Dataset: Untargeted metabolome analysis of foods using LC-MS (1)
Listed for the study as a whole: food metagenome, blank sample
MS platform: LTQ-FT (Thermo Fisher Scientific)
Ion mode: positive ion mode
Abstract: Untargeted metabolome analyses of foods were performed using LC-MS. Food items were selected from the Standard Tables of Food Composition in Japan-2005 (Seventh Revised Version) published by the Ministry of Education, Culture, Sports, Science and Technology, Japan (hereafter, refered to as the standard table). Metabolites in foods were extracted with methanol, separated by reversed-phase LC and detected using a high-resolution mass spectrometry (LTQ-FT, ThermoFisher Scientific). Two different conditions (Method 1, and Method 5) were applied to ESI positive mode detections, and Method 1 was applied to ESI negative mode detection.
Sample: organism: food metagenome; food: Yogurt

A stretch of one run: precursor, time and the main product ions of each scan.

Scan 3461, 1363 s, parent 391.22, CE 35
148.982	15
159.058	2
167.012	3
177.060	8
187.151	33
201.096	3
215.071	100
229.090	4
278.950	12
286.109	54
359.058	3
373.265	49
381.957	7

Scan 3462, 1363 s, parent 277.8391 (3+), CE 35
173.076	9
200.945	12
271.991	20
316.406	100
317.299	3
372.946	3

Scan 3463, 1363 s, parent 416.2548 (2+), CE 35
173.024	28
201.034	15
316.225	21
372.785	7
390.133	8
398.528	26
399.489	6
407.728	77
408.623	20
458.454	6
503.375	6
571.521	15
596.513	6
613.432	15
614.503	40
615.506	11
631.533	100
632.482	39
685.467	55
686.531	30
703.580	22
704.718	6

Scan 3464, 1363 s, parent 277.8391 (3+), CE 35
173.105	9
200.948	12
272.041	18
316.423	100
317.388	4
372.982	2

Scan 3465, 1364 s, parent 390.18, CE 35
127.985	5
131.081	2
138.060	3
148.049	10
201.159	100
202.192	4
229.071	64
230.053	2
257.264	9
258.141	4
284.749	10
295.335	6
313.714	4
332.893	6
338.876	14
350.011	5
358.257	19
358.873	8
367.210	3
371.272	7
372.365	35
381.375	72

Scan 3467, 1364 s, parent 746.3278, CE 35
301.149	5
318.236	3
388.288	4
399.926	2
429.367	8
446.282	7
480.282	3
481.302	10
482.327	4
498.294	29
499.326	50
516.241	100
545.274	3
613.372	3
711.502	2
728.340	47
729.276	4

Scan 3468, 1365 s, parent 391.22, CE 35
149.028	15
159.003	3
166.863	5
177.102	15
187.102	38
201.099	9
215.002	100
228.971	11
229.975	3
278.905	9
286.139	67
373.239	49

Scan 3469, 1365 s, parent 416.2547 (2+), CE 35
173.130	31
201.084	12
316.233	15
390.084	8
398.688	16
399.469	7
407.557	60
408.518	14
458.304	5
503.391	5
571.472	12
596.516	8
613.555	21
614.489	31
615.512	10
631.540	100
632.582	31
685.486	42
686.553	27
687.653	5
703.525	17
704.601	8

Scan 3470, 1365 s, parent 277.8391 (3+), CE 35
173.141	10
200.960	14
272.037	20
316.414	100
317.375	5
372.973	3

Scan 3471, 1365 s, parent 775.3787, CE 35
355.271	14
441.277	5
482.671	5
497.590	7
505.180	11
514.314	23
524.353	53
531.324	13
532.351	8
541.279	100
542.364	78
559.306	99
560.277	65
561.239	15
562.435	5
668.202	8
684.934	10
712.120	11
721.259	8
739.231	6
758.193	14
767.430	5

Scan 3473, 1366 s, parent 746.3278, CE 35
301.016	9
370.082	3
388.124	7
411.192	3
428.180	4
429.269	9
446.303	6
454.277	4
463.342	4
464.385	3
470.262	2
480.325	4
481.434	7
482.354	6
488.338	3
498.218	29
499.324	62
516.247	100
545.346	3
613.363	3
728.302	48
729.420	4

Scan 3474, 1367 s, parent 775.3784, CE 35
345.066	5
393.889	4
453.248	4
460.347	3
490.566	8
497.572	4
505.500	3
514.195	13
523.550	23
524.283	15
531.319	4
532.114	4
541.319	95
542.313	70
559.251	100
560.333	59
561.306	14
562.419	10
712.123	4
740.284	4
757.356	10
758.312	9
